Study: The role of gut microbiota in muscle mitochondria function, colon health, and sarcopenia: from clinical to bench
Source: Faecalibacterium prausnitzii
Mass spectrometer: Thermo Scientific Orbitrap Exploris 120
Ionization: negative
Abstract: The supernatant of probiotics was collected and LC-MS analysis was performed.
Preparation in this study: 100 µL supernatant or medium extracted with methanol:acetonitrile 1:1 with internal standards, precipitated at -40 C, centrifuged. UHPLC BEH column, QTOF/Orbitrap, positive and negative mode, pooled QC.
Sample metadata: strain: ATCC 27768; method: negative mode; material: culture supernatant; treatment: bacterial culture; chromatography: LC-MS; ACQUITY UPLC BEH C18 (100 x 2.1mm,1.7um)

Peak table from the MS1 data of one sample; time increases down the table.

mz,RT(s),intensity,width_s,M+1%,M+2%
509.2,159,1.8e6,4,28,-
368.2,159,1.1e6,4,-,-
424.1,159,9.2e5,3,-,-
786.4,159,8.8e5,5,-,-
284.1,159,7.5e5,9,-,-
129.1,159,6.7e5,4,-,-
445.2,159,6.5e5,7,-,-
306.1,159,5.5e5,5,-,-
295.1,160,2.8e6,5,-,-
426.2,160,2.6e6,3,-,-
253.1,160,2.3e6,5,-,-
429.2,160,2.2e6,3,-,-
600.3,160,2.1e6,5,60,-
143.1,160,1.9e6,4,-,-
580.3,160,1.1e6,3,-,-
405.2,160,8.0e5,7,-,-
491.3,160,6.1e5,4,-,-
352.2,160,5.7e5,5,-,-
508.3,160,4.6e5,7,-,-
482.3,160,2.3e6,3,39,-
486.3,160,2.0e6,2,-,-
468.2,160,1.8e6,4,-,-
374.1,160,1.7e6,3,-,-
159.1,160,1.7e6,3,-,-
310.2,160,1.4e6,3,-,-
301.1,160,1.4e6,3,-,-
454.3,160,1.3e6,7,34,-
520.3,160,1.2e6,4,-,-
309.2,160,1.1e6,3,-,-
490.3,160,8.6e5,7,-,-
347.2,160,8.3e5,4,-,-
477.3,160,5.7e5,9,-,-
793.4,160,5.0e5,3,-,-
488.3,160,4.5e5,9,-,-
74.0,160,4.4e5,6,-,-
158.1,161,2.6e6,3,-,-
241.1,161,2.1e6,3,-,-
208.0,161,2.1e6,4,-,-
133.1,161,2.1e6,3,-,-
439.2,161,1.2e6,3,-,-
157.1,161,1.2e6,5,-,-
334.1,161,1.0e6,3,-,-
597.3,161,5.7e5,3,-,-
763.5,162,1.7e6,3,38,-
403.2,162,1.5e6,6,-,-
631.3,162,8.4e5,5,-,-
421.2,162,6.7e5,7,-,-
361.1,162,4.8e5,5,-,-
546.3,163,2.1e6,2,-,-
417.2,163,1.7e6,7,-,-
476.3,163,1.2e6,3,-,-
442.2,163,1.2e6,3,-,-
470.2,163,6.3e5,3,-,-
414.2,163,5.8e5,13,-,-
447.2,163,5.4e5,3,-,-
76.4,163,4.0e5,5,-,-
205.1,163,2.2e6,3,-,-
277.1,163,1.9e6,4,-,-
345.1,163,1.5e6,2,-,-
443.1,163,1.1e6,6,-,-
174.1,164,1.1e6,6,-,-
781.4,164,2.7e5,3,-,-
278.1,164,2.7e6,3,-,-
153.0,164,2.1e6,4,-,-
246.1,164,1.1e6,3,-,-
627.4,164,7.0e5,4,38,-
255.2,164,6.8e5,19,-,-
74.0,164,6.4e5,3,-,-
540.3,164,5.3e5,5,-,-
99.0,164,2.9e5,10,-,-
699.4,164,2.2e5,6,-,-
176.1,165,1.8e6,3,-,-
503.3,165,4.4e5,4,-,-
268.2,166,1.6e6,3,-,-
247.2,166,1.2e6,3,-,-
103.0,166,1.1e6,4,-,-
260.1,166,1.1e6,3,-,-
373.2,166,2.0e6,4,-,-
272.1,166,1.9e6,5,22,-
480.3,166,1.6e6,3,21,-
445.3,166,1.0e6,4,-,-
316.1,166,1.0e6,3,-,-
506.3,166,8.8e5,3,-,-
181.1,166,8.5e5,3,-,-
337.2,166,7.5e5,5,-,-
485.3,166,5.6e5,4,-,-
286.1,166,4.8e5,3,-,-
183.1,166,3.9e5,5,-,-
307.1,166,3.8e5,10,-,-
129.1,166,2.5e5,6,-,-
291.1,166,2.4e5,5,-,-
376.2,167,2.2e6,3,-,-
516.3,167,2.0e6,3,-,-
250.1,167,1.7e6,3,-,-
476.3,167,1.6e6,3,-,-
601.4,167,1.5e6,3,-,-
322.1,167,1.2e6,3,-,-
407.2,167,1.2e6,3,-,-
292.1,167,1.1e6,3,-,-
283.2,167,1.0e6,3,-,-
331.1,167,9.8e5,3,-,-
749.5,167,5.4e5,6,46,-
588.3,167,5.1e5,3,-,-
404.2,167,4.8e5,3,-,-
243.1,167,4.3e5,3,-,-
788.5,167,4.0e5,4,-,-
402.2,167,3.8e5,3,-,-
144.0,167,3.6e5,3,-,-
401.2,167,3.4e5,2,-,-
195.0,167,2.1e5,5,-,-
114.0,168,2.6e6,3,-,-
492.3,168,1.4e6,3,18,-
301.1,168,1.3e6,3,-,-
172.1,168,1.1e6,4,-,-
403.2,168,1.1e6,3,-,-
498.3,168,8.0e5,5,20,-
324.2,168,6.5e5,6,-,-
458.3,168,5.6e5,4,-,-
314.2,168,5.3e5,5,-,-
308.1,168,5.2e5,3,-,-
497.3,168,3.7e5,4,-,-
361.1,168,3.6e5,3,-,-
595.3,168,2.0e5,3,-,-
190.1,168,1.7e5,5,-,-
366.2,168,2.1e6,5,-,-
224.1,168,2.0e6,3,-,-
724.4,168,6.1e5,5,-,-
167.1,168,6.0e5,3,-,-
744.4,168,3.8e5,3,-,-
256.2,168,2.0e5,5,-,-
281.1,169,2.0e6,3,-,-
512.3,169,1.1e6,3,-,-
431.2,169,9.9e5,3,17,-
180.1,169,8.2e5,6,-,-
274.0,169,5.7e5,3,-,-
421.2,169,3.9e5,5,-,-
207.1,170,2.3e6,7,-,-
857.4,170,6.2e5,3,40,-
387.2,170,5.9e5,3,-,-
256.1,170,2.6e5,6,-,-
241.1,170,1.9e6,4,-,-
245.1,170,1.8e6,3,-,-
442.2,170,6.5e5,5,-,-
617.3,170,5.7e5,6,-,-
475.2,170,4.6e5,5,-,-
474.3,170,4.1e5,7,-,-
425.1,170,2.4e5,5,-,-
271.2,170,2.1e5,5,-,-
647.3,171,2.6e6,3,-,-
564.2,171,2.3e6,3,24,-
364.1,171,2.2e6,3,-,-
72.3,171,2.0e6,3,-,-
264.1,171,1.7e6,3,-,-
560.3,171,1.5e6,3,-,-
979.5,171,1.5e6,3,57,-
391.1,171,1.5e6,3,-,-
956.4,171,1.2e6,3,-,-
443.2,171,8.2e5,3,-,-
441.2,171,8.1e5,10,-,-
72.4,171,5.8e5,3,-,-
631.3,171,5.5e5,6,-,-
587.3,171,5.0e5,5,-,-
283.3,171,4.9e5,11,-,-
73.0,171,4.7e5,16,-,-
698.3,171,4.4e5,3,-,-
536.2,171,3.8e5,5,-,-
692.3,171,3.8e5,3,35,-
508.3,171,3.7e5,9,-,-
728.4,171,2.7e5,4,-,-
121.0,171,2.4e5,11,-,-
367.2,172,2.8e6,3,-,-
397.2,172,2.2e6,3,-,-
455.3,172,2.1e6,3,26,-
389.2,172,1.9e6,5,-,-
472.2,172,1.7e6,4,-,-
470.3,172,1.6e6,3,21,-
111.0,172,1.4e6,3,-,-
100.0,172,1.4e6,3,-,-
448.2,172,1.3e6,7,-,-
439.2,172,1.2e6,7,-,-
182.0,172,9.9e5,4,-,-
661.3,172,9.5e5,5,-,-
209.1,172,9.4e5,3,-,-
454.3,172,9.0e5,11,-,-
392.2,172,8.6e5,5,-,-
362.1,172,8.6e5,2,-,-
143.1,172,8.2e5,5,-,-
412.2,172,7.5e5,3,-,-
569.3,172,7.2e5,3,48,-
191.1,172,7.2e5,7,-,-
347.1,172,6.7e5,5,-,-
603.3,172,6.6e5,3,-,-
433.2,172,6.4e5,3,-,-
240.1,172,6.4e5,3,-,-
358.1,172,5.5e5,3,-,-
606.3,172,5.2e5,4,-,-
478.2,172,5.0e5,8,-,-
74.0,172,5.0e5,6,-,-
712.3,172,4.0e5,3,-,-
607.3,172,3.4e5,5,-,-
